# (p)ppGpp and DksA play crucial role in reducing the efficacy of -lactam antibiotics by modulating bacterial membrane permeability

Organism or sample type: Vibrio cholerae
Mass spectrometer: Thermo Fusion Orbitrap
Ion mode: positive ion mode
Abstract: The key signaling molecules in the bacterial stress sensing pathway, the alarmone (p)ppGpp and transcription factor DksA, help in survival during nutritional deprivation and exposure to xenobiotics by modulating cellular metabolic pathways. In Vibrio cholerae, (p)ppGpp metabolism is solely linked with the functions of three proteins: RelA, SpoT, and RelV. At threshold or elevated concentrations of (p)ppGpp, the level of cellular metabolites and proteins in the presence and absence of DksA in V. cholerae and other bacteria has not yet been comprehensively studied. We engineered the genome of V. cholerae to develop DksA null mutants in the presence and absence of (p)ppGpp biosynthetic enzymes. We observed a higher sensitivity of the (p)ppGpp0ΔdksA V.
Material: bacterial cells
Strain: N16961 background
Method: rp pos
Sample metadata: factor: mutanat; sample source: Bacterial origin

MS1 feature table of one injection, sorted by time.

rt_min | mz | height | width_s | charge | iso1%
3.08 | 183.101 | 8.2e3 | 18 | - | -
3.08 | 107.049 | 7.8e3 | 115 | - | -
3.08 | 131.070 | 7.1e3 | 205 | - | -
3.08 | 83.049 | 5.1e3 | 94 | - | -
3.08 | 239.149 | 5.0e3 | 23 | - | -
3.08 | 91.054 | 4.4e3 | 16 | - | -
3.08 | 202.071 | 4.3e3 | 14 | - | -
3.08 | 161.117 | 4.3e3 | 37 | - | -
3.08 | 243.196 | 4.1e3 | 19 | - | -
3.08 | 225.148 | 4.0e3 | 35 | - | -
3.08 | 197.117 | 3.6e3 | 14 | - | -
3.08 | 145.086 | 3.3e3 | 9 | - | -
3.11 | 148.976 | 4.5e4 | 69 | - | -
3.11 | 165.091 | 4.1e4 | 35 | - | -
3.11 | 132.998 | 1.1e4 | 128 | - | -
3.11 | 93.070 | 1.1e4 | 195 | - | -
3.11 | 155.070 | 7.1e3 | 83 | - | -
3.11 | 169.086 | 6.7e3 | 174 | - | -
3.11 | 100.039 | 5.3e3 | 27 | - | -
3.11 | 160.097 | 5.1e3 | 30 | - | -
3.11 | 442.301 | 5.0e3 | 46 | - | -
3.11 | 251.201 | 3.8e3 | 11 | - | -
3.11 | 181.085 | 3.4e3 | 16 | - | -
3.14 | 308.081 | 2.6e4 | 11 | - | -
3.14 | 87.044 | 2.1e4 | 291 | - | -
3.14 | 249.185 | 1.7e4 | 145 | - | -
3.14 | 635.141 | 1.5e4 | 11 | - | -
3.14 | 185.190 | 1.2e4 | 181 | - | -
3.14 | 374.103 | 8.9e3 | 126 | - | -
3.14 | 119.070 | 5.8e3 | 35 | - | -
3.14 | 163.148 | 5.8e3 | 128 | - | -
3.14 | 375.188 | 5.3e3 | 11 | - | -
3.14 | 187.097 | 5.1e3 | 62 | - | -
3.14 | 180.102 | 4.3e3 | 9 | - | -
3.14 | 270.251 | 4.2e3 | 25 | - | -
3.14 | 131.951 | 3.9e3 | 28 | - | -
3.14 | 130.131 | 3.7e3 | 32 | - | -
3.14 | 107.001 | 3.6e3 | 18 | - | -
3.17 | 130.965 | 2.2e4 | 55 | - | -
3.17 | 235.246 | 1.0e4 | 131 | - | -
3.17 | 91.039 | 8.1e3 | 204 | - | -
3.17 | 156.146 | 7.6e3 | 383 | - | -
3.17 | 332.280 | 5.4e3 | 129 | - | -
3.17 | 90.063 | 5.2e3 | 34 | - | -
3.17 | 115.050 | 4.2e3 | 35 | - | -
3.17 | 106.004 | 4.1e3 | 18 | - | -
3.17 | 681.113 | 3.9e3 | 9 | - | -
3.17 | 186.157 | 3.6e3 | 16 | - | -
3.20 | 172.141 | 4.9e3 | 57 | - | -
3.20 | 173.080 | 4.0e3 | 12 | - | -
3.23 | 146.974 | 6.4e3 | 136 | - | -
3.23 | 431.086 | 5.9e3 | 11 | - | -
3.23 | 171.026 | 5.5e3 | 7 | - | -
3.23 | 139.039 | 5.2e3 | 11 | - | -
3.23 | 74.068 | 4.8e3 | 50 | - | -
3.23 | 95.061 | 4.6e3 | 32 | - | -
3.23 | 174.128 | 4.4e3 | 46 | - | -
3.23 | 306.243 | 4.4e3 | 30 | - | -
3.23 | 139.139 | 4.2e3 | 43 | - | -
3.23 | 375.101 | 4.1e3 | 19 | - | -
3.23 | 207.159 | 3.7e3 | 32 | - | -
3.23 | 131.034 | 3.6e3 | 14 | - | -
3.26 | 205.195 | 2.0e4 | 191 | - | -
3.26 | 227.938 | 1.0e4 | 143 | - | -
3.26 | 166.094 | 6.6e3 | 69 | - | -
3.26 | 362.139 | 4.6e3 | 58 | - | -
3.26 | 159.113 | 4.5e3 | 34 | - | -
3.26 | 376.260 | 4.2e3 | 44 | - | -
3.26 | 253.180 | 3.9e3 | 14 | - | -
3.26 | 250.201 | 3.8e3 | 23 | - | -
3.26 | 104.071 | 3.6e3 | 14 | - | -
3.29 | 111.023 | 1.9e4 | 181 | - | -
3.29 | 463.146 | 1.6e4 | 234 | - | -
3.29 | 133.101 | 1.2e4 | 89 | - | -
3.29 | 248.967 | 8.6e3 | 53 | - | -
3.29 | 206.198 | 5.7e3 | 46 | - | -
3.29 | 107.967 | 5.4e3 | 32 | - | -
3.29 | 128.107 | 4.2e3 | 16 | - | -
3.32 | 161.012 | 8.9e3 | 85 | - | -
3.32 | 259.227 | 6.8e3 | 43 | - | -
3.32 | 241.205 | 4.6e3 | 30 | - | -
3.32 | 286.282 | 4.1e3 | 25 | - | -
3.32 | 465.128 | 4.1e3 | 16 | - | -
3.32 | 96.089 | 3.7e3 | 12 | - | -
3.32 | 272.230 | 3.6e3 | 11 | - | -
3.32 | 128.019 | 2.9e3 | 14 | - | -
3.35 | 169.122 | 1.5e4 | 422 | - | -
3.35 | 183.101 | 8.7e3 | 19 | - | -
3.35 | 455.407 | 7.9e3 | 43 | - | -
3.35 | 279.272 | 5.5e3 | 35 | - | -
3.35 | 203.107 | 4.6e3 | 66 | - | -
3.35 | 187.169 | 4.4e3 | 120 | - | -
3.35 | 145.035 | 4.1e3 | 34 | - | -
3.35 | 112.084 | 4.1e3 | 25 | - | -
3.35 | 175.111 | 4.1e3 | 21 | - | -
3.38 | 298.243 | 2.1e4 | 181 | - | -
3.38 | 234.134 | 1.6e4 | 11 | - | -
3.38 | 299.258 | 1.5e4 | 294 | - | -
3.38 | 169.047 | 1.5e4 | 7 | - | -
3.38 | 227.164 | 5.8e3 | 168 | - | -
3.38 | 302.172 | 5.3e3 | 50 | - | -
3.38 | 141.066 | 4.3e3 | 53 | - | -
3.38 | 152.016 | 3.9e3 | 16 | - | -
3.38 | 321.319 | 3.6e3 | 21 | - | -
3.38 | 105.070 | 3.5e3 | 9 | - | -
3.38 | 195.100 | 3.4e3 | 14 | - | -
3.38 | 163.039 | 3.1e3 | 12 | - | -
3.41 | 141.091 | 1.3e4 | 21 | - | -
3.41 | 276.155 | 6.0e3 | 7 | - | -
3.41 | 178.964 | 5.9e3 | 167 | - | -
3.41 | 142.167 | 5.1e3 | 14 | - | -
3.41 | 239.149 | 4.8e3 | 11 | - | -
3.41 | 136.076 | 3.9e3 | 18 | - | -
3.41 | 223.097 | 3.8e3 | 16 | - | -
3.41 | 231.195 | 3.8e3 | 30 | - | -
3.44 | 306.081 | 3.1e4 | 9 | - | -
3.44 | 141.014 | 5.8e3 | 46 | - | -
3.44 | 285.096 | 5.5e3 | 7 | - | -
3.44 | 307.191 | 5.5e3 | 177 | - | -
3.44 | 257.211 | 3.9e3 | 21 | - | -
3.44 | 174.076 | 3.7e3 | 12 | - | -
3.44 | 143.959 | 3.6e3 | 27 | - | -
3.47 | 165.091 | 3.8e4 | 19 | - | -
3.47 | 135.081 | 2.2e4 | 195 | - | -
3.47 | 259.092 | 1.8e4 | 11 | - | -
3.47 | 233.150 | 1.3e4 | 7 | - | -
3.47 | 183.102 | 1.0e4 | 21 | - | -
3.47 | 251.106 | 7.6e3 | 7 | - | -
3.47 | 391.182 | 6.7e3 | 11 | - | -
3.47 | 394.347 | 4.8e3 | 11 | - | -
3.47 | 151.975 | 4.6e3 | 14 | - | -
3.47 | 175.148 | 3.9e3 | 18 | - | -
3.50 | 357.067 | 7.9e3 | 149 | - | -
3.50 | 100.084 | 7.0e3 | 175 | - | -
3.50 | 116.107 | 6.1e3 | 158 | - | -
3.50 | 203.143 | 3.8e3 | 7 | - | -
3.50 | 594.158 | 3.7e3 | 23 | - | -
3.53 | 441.298 | 1.5e4 | 83 | - | -
3.53 | 334.161 | 8.1e3 | 9 | - | -
3.53 | 223.160 | 5.1e3 | 30 | - | -
3.53 | 173.080 | 4.8e3 | 21 | - | -
3.53 | 236.209 | 3.8e3 | 21 | - | -
3.53 | 158.081 | 3.2e3 | 12 | - | -
3.56 | 71.049 | 8.4e3 | 287 | - | -
3.56 | 206.102 | 7.1e3 | 80 | - | -
3.56 | 103.039 | 5.8e3 | 34 | - | -
3.56 | 213.149 | 5.7e3 | 133 | - | -
3.56 | 176.985 | 5.7e3 | 124 | - | -
3.56 | 241.954 | 5.1e3 | 32 | - | -
3.56 | 431.086 | 4.4e3 | 21 | - | -
3.56 | 80.948 | 4.1e3 | 18 | - | -
3.56 | 278.233 | 4.0e3 | 16 | - | -
3.56 | 163.075 | 3.1e3 | 32 | - | -
3.59 | 251.064 | 2.1e4 | 7 | - | -
3.59 | 140.032 | 7.9e3 | 37 | - | -
3.59 | 383.168 | 4.8e3 | 23 | - | -
3.59 | 177.127 | 3.8e3 | 16 | - | -
3.62 | 680.110 | 2.8e4 | 32 | - | -
3.62 | 702.092 | 9.1e3 | 35 | - | -
3.62 | 276.108 | 6.7e3 | 28 | - | -
3.62 | 194.162 | 5.0e3 | 69 | - | -
3.62 | 142.131 | 4.4e3 | 12 | - | -
3.64 | 198.985 | 2.0e4 | 74 | - | -
3.64 | 225.221 | 9.0e3 | 195 | - | -
3.64 | 280.994 | 7.6e3 | 18 | - | -
3.64 | 159.102 | 7.5e3 | 189 | - | -
3.64 | 179.143 | 7.2e3 | 309 | - | -
3.64 | 247.227 | 7.0e3 | 149 | - | -
3.64 | 666.283 | 6.8e3 | 11 | - | -
3.64 | 317.182 | 6.4e3 | 9 | - | -
3.64 | 143.997 | 5.4e3 | 32 | - | -
3.64 | 119.070 | 5.0e3 | 23 | - | -
3.64 | 242.220 | 4.5e3 | 21 | - | -
3.64 | 97.029 | 3.2e3 | 11 | - | -
3.64 | 278.183 | 3.2e3 | 18 | - | -
3.67 | 314.092 | 3.2e4 | 7 | - | -
3.67 | 234.097 | 2.7e4 | 27 | 1 | 13
3.67 | 453.214 | 1.8e4 | 7 | - | -
3.67 | 535.188 | 1.7e4 | 7 | - | -
3.67 | 319.114 | 6.8e3 | 7 | - | -
3.67 | 218.220 | 6.6e3 | 126 | - | -
3.67 | 252.189 | 5.1e3 | 25 | - | -
3.67 | 70.065 | 5.0e3 | 60 | - | -
3.67 | 285.243 | 4.9e3 | 28 | - | -
3.67 | 392.288 | 4.6e3 | 16 | - | -
3.67 | 187.169 | 4.3e3 | 18 | - | -
3.67 | 724.074 | 3.8e3 | 11 | - | -
3.70 | 97.065 | 1.5e4 | 422 | - | -
3.70 | 279.065 | 1.5e4 | 7 | - | -
3.70 | 118.069 | 7.0e3 | 172 | - | -
3.70 | 681.114 | 6.4e3 | 25 | - | -
3.70 | 165.164 | 5.9e3 | 184 | - | -
3.70 | 241.180 | 4.3e3 | 41 | - | -
3.70 | 139.039 | 3.9e3 | 12 | - | -
3.70 | 179.179 | 3.0e3 | 12 | - | -
3.73 | 463.131 | 1.5e4 | 342 | - | -
3.73 | 256.079 | 7.1e3 | 21 | - | -
3.73 | 86.097 | 4.9e3 | 25 | - | -
3.73 | 211.133 | 3.8e3 | 27 | - | -
3.73 | 136.120 | 3.3e3 | 18 | - | -
3.76 | 129.055 | 4.0e4 | 9 | - | -
3.76 | 148.976 | 3.5e4 | 21 | - | -
3.76 | 378.081 | 1.6e4 | 9 | - | -
3.76 | 141.091 | 1.2e4 | 19 | - | -
3.76 | 111.044 | 1.1e4 | 55 | - | -
3.76 | 375.101 | 4.8e3 | 14 | - | -
3.76 | 225.148 | 4.7e3 | 16 | - | -
3.79 | 389.203 | 3.3e4 | 7 | - | -
3.79 | 165.091 | 2.7e4 | 87 | - | -
3.79 | 276.155 | 9.8e3 | 7 | - | -
3.79 | 165.139 | 5.9e3 | 142 | - | -
3.79 | 238.079 | 5.5e3 | 50 | - | -
3.79 | 164.979 | 5.0e3 | 30 | - | -
3.79 | 251.201 | 3.9e3 | 30 | - | -
3.82 | 162.991 | 2.2e4 | 32 | - | -
3.82 | 346.055 | 1.9e4 | 30 | - | -
3.82 | 120.981 | 1.6e4 | 23 | - | -
3.82 | 184.058 | 9.7e3 | 44 | - | -
3.82 | 691.102 | 9.1e3 | 19 | - | -
3.82 | 147.014 | 8.7e3 | 97 | - | -
3.88 | 575.125 | 4.2e4 | 7 | - | -
3.88 | 385.057 | 4.0e4 | 7 | - | -
3.88 | 369.013 | 3.8e4 | 7 | - | -
3.88 | 400.031 | 3.4e4 | 7 | - | -
3.88 | 402.162 | 1.6e4 | 7 | - | -
3.88 | 417.083 | 1.6e4 | 7 | - | -
3.88 | 356.157 | 1.3e4 | 7 | - | -
3.88 | 137.025 | 1.3e4 | 7 | - | -
3.88 | 414.011 | 1.2e4 | 7 | - | -
3.88 | 621.122 | 1.1e4 | 7 | - | -
3.88 | 253.216 | 9.9e3 | 142 | - | -
3.88 | 405.125 | 9.9e3 | 167 | - | -
3.88 | 137.060 | 8.6e3 | 60 | - | -
3.88 | 115.039 | 7.7e3 | 87 | - | -
3.88 | 100.039 | 5.9e3 | 37 | - | -
3.88 | 256.160 | 5.8e3 | 28 | - | -
3.88 | 129.066 | 5.4e3 | 81 | - | -
3.88 | 113.023 | 4.7e3 | 16 | - | -
3.91 | 565.321 | 3.7e4 | 7 | - | -
3.91 | 290.171 | 3.7e4 | 7 | - | -
3.91 | 563.648 | 2.5e4 | 7 | - | -
3.91 | 314.146 | 2.4e4 | 7 | - | -
3.91 | 337.063 | 1.8e4 | 7 | - | -
3.91 | 429.607 | 1.8e4 | 7 | - | -
3.91 | 551.305 | 1.5e4 | 7 | - | -
3.91 | 697.688 | 1.1e4 | 7 | - | -
3.97 | 589.173 | 3.3e4 | 9 | - | -
3.97 | 368.051 | 1.8e4 | 9 | - | -
3.97 | 387.122 | 1.5e4 | 9 | - | -
3.97 | 322.055 | 1.2e4 | 11 | - | -
3.97 | 308.047 | 6.4e3 | 9 | - | -
4.00 | 378.081 | 1.9e4 | 12 | - | -
4.00 | 130.965 | 1.8e4 | 229 | - | -
4.00 | 320.182 | 1.3e4 | 9 | - | -
4.00 | 680.110 | 7.9e3 | 28 | - | -
4.00 | 430.089 | 6.9e3 | 74 | - | -
4.00 | 278.183 | 3.9e3 | 20 | - | -
4.03 | 260.160 | 1.2e4 | 11 | - | -
4.03 | 276.119 | 1.1e4 | 14 | - | -
4.03 | 347.193 | 6.9e3 | 18 | - | -
4.03 | 227.237 | 6.3e3 | 82 | - | -
4.06 | 880.190 | 1.0e4 | 11 | - | -
4.06 | 389.203 | 7.5e3 | 9 | - | -
4.06 | 178.964 | 6.9e3 | 30 | - | -
4.06 | 198.037 | 6.7e3 | 18 | - | -
4.06 | 225.184 | 6.4e3 | 104 | - | -
4.06 | 328.151 | 6.3e3 | 11 | - | -
4.06 | 140.032 | 6.1e3 | 21 | - | -
4.06 | 455.407 | 5.9e3 | 16 | - | -
4.06 | 141.066 | 5.4e3 | 16 | - | -
4.09 | 334.161 | 2.7e4 | 12 | - | -
4.09 | 173.078 | 1.5e4 | 9 | - | -
4.09 | 605.675 | 6.7e3 | 9 | - | -
4.09 | 322.993 | 4.7e3 | 9 | - | -
4.09 | 151.975 | 4.3e3 | 18 | - | -
4.09 | 81.053 | 4.3e3 | 27 | - | -
4.09 | 243.232 | 4.0e3 | 16 | - | -
4.09 | 158.081 | 3.9e3 | 16 | - | -
4.12 | 291.049 | 3.1e4 | 7 | - | -
4.12 | 148.976 | 3.0e4 | 12 | - | -
4.12 | 139.075 | 2.2e4 | 273 | - | -
4.12 | 317.182 | 1.6e4 | 14 | - | -
4.12 | 468.101 | 1.3e4 | 12 | - | -
4.12 | 151.097 | 8.4e3 | 147 | - | -
4.12 | 183.101 | 8.3e3 | 9 | - | -
4.12 | 394.347 | 6.7e3 | 14 | - | -
4.12 | 159.102 | 6.0e3 | 268 | - | -
4.12 | 361.172 | 5.8e3 | 9 | - | -
4.12 | 702.092 | 4.3e3 | 18 | - | -
4.15 | 737.320 | 4.3e4 | 7 | - | -
4.15 | 664.231 | 3.4e4 | 7 | - | -
4.15 | 195.123 | 1.7e4 | 7 | - | -
4.15 | 332.182 | 1.6e4 | 7 | - | -
4.15 | 141.091 | 1.5e4 | 44 | - | -
4.15 | 120.981 | 1.5e4 | 25 | - | -
4.15 | 608.089 | 5.8e3 | 14 | - | -
4.15 | 277.249 | 5.6e3 | 20 | - | -
4.15 | 520.139 | 5.5e3 | 11 | - | -
4.15 | 166.985 | 5.2e3 | 11 | - | -
4.15 | 161.096 | 5.0e3 | 30 | - | -
4.15 | 210.112 | 4.9e3 | 23 | - | -
4.15 | 139.139 | 4.7e3 | 14 | - | -
4.15 | 218.220 | 4.6e3 | 20 | - | -
4.15 | 253.253 | 4.2e3 | 25 | - | -
4.18 | 139.018 | 1.7e4 | 264 | - | -
4.18 | 255.172 | 6.7e3 | 113 | - | -
4.18 | 248.967 | 6.2e3 | 20 | - | -
4.18 | 100.084 | 5.2e3 | 20 | - | -
4.18 | 383.168 | 4.7e3 | 16 | - | -
4.18 | 478.146 | 4.4e3 | 9 | - | -
4.18 | 241.954 | 4.1e3 | 14 | - | -
4.21 | 193.121 | 6.4e3 | 16 | - | -
4.21 | 125.043 | 5.4e3 | 12 | - | -
4.23 | 464.081 | 2.6e4 | 11 | - | -
4.23 | 562.160 | 1.7e4 | 9 | - | -
4.23 | 378.102 | 1.4e4 | 11 | - | -
4.23 | 229.180 | 5.2e3 | 48 | - | -
4.26 | 268.079 | 4.1e4 | 5 | - | -
4.26 | 375.224 | 1.8e4 | 11 | - | -
4.26 | 601.661 | 1.2e4 | 12 | - | -
4.26 | 375.188 | 8.3e3 | 20 | - | -
4.26 | 224.078 | 6.9e3 | 27 | - | -
4.26 | 203.128 | 4.7e3 | 21 | - | -
4.29 | 590.670 | 4.1e4 | 7 | 2 | 55
4.29 | 345.213 | 2.7e4 | 9 | - | -
4.29 | 444.067 | 2.1e4 | 9 | - | -
4.29 | 227.064 | 1.4e4 | 21 | - | -
4.29 | 793.273 | 1.1e4 | 12 | - | -
4.29 | 205.082 | 7.7e3 | 27 | - | -
4.29 | 74.068 | 3.7e3 | 14 | - | -
4.32 | 208.133 | 1.2e4 | 16 | - | -
4.32 | 183.101 | 1.1e4 | 20 | - | -
4.32 | 116.107 | 6.0e3 | 28 | - | -
4.32 | 357.250 | 5.8e3 | 16 | - | -
4.32 | 150.006 | 4.8e3 | 34 | - | -
4.35 | 630.652 | 4.0e4 | 7 | - | -
4.35 | 627.643 | 3.4e4 | 7 | - | -
4.35 | 620.648 | 2.6e4 | 11 | - | -
4.35 | 638.635 | 2.2e4 | 5 | - | -
4.35 | 641.642 | 1.3e4 | 14 | - | -
4.35 | 374.209 | 8.9e3 | 11 | - | -
4.35 | 192.138 | 6.6e3 | 20 | - | -
4.35 | 239.095 | 4.3e3 | 19 | - | -
4.38 | 405.198 | 1.5e4 | 11 | - | -
4.41 | 320.072 | 3.6e4 | 7 | - | -
4.41 | 346.071 | 2.9e4 | 7 | - | -
4.41 | 363.176 | 2.4e4 | 7 | - | -
4.41 | 318.166 | 2.3e4 | 21 | - | -
4.41 | 572.340 | 2.1e4 | 7 | - | -
4.41 | 138.055 | 2.0e4 | 16 | - | -
4.41 | 215.139 | 1.8e4 | 18 | - | -
4.41 | 409.182 | 1.5e4 | 7 | - | -
4.41 | 376.646 | 7.8e3 | 7 | - | -
4.41 | 125.133 | 6.4e3 | 90 | - | -
4.41 | 163.148 | 5.4e3 | 9 | - | -
4.41 | 104.071 | 4.4e3 | 27 | - | -
4.44 | 586.188 | 1.5e4 | 21 | 2 | 59
4.44 | 597.179 | 9.2e3 | 9 | - | -
4.44 | 164.980 | 4.7e3 | 11 | - | -
4.47 | 348.177 | 4.0e4 | 9 | - | -
4.47 | 161.981 | 8.7e3 | 245 | - | -
4.50 | 388.210 | 2.2e4 | 11 | - | -
4.50 | 100.076 | 1.6e4 | 35 | - | -
4.50 | 79.054 | 8.2e3 | 66 | - | -
4.50 | 281.248 | 6.5e3 | 34 | - | -
4.50 | 172.141 | 5.9e3 | 51 | - | -
4.50 | 174.128 | 4.8e3 | 64 | - | -
4.53 | 212.053 | 1.6e4 | 28 | - | -
4.53 | 418.230 | 1.5e4 | 12 | - | -
4.53 | 298.082 | 8.7e3 | 59 | - | -
4.53 | 311.687 | 8.6e3 | 7 | - | -
4.53 | 76.039 | 5.9e3 | 69 | - | -
4.53 | 158.081 | 4.2e3 | 11 | - | -
4.56 | 320.097 | 4.2e4 | 7 | - | -
4.56 | 332.182 | 3.2e4 | 5 | - | -
4.56 | 381.638 | 1.7e4 | 7 | - | -
4.56 | 359.229 | 1.3e4 | 9 | - | -
4.56 | 376.172 | 8.0e3 | 14 | - | -
4.56 | 313.214 | 5.2e3 | 18 | - | -
4.59 | 395.677 | 3.2e4 | 7 | - | -
4.59 | 423.656 | 3.1e4 | 5 | - | -
4.59 | 479.243 | 2.6e4 | 7 | - | -
4.59 | 768.123 | 1.9e4 | 16 | - | -
4.59 | 411.021 | 6.5e3 | 18 | - | -
4.59 | 394.347 | 4.8e3 | 16 | - | -
4.62 | 463.240 | 4.0e4 | 5 | - | -
4.62 | 361.208 | 1.3e4 | 12 | - | -
4.62 | 302.172 | 1.2e4 | 14 | - | -
4.62 | 385.695 | 7.6e3 | 7 | - | -
4.62 | 389.203 | 7.3e3 | 18 | - | -
4.62 | 131.070 | 5.9e3 | 144 | - | -
4.62 | 190.071 | 5.6e3 | 11 | - | -
4.62 | 237.185 | 5.5e3 | 30 | - | -
4.62 | 442.301 | 5.2e3 | 16 | - | -
4.62 | 251.201 | 4.4e3 | 16 | - | -
4.65 | 345.213 | 9.2e3 | 9 | - | -
4.65 | 167.055 | 4.5e3 | 18 | - | -
4.68 | 317.182 | 1.5e4 | 7 | - | -
4.68 | 290.171 | 1.3e4 | 9 | - | -
4.68 | 432.245 | 1.2e4 | 11 | - | -
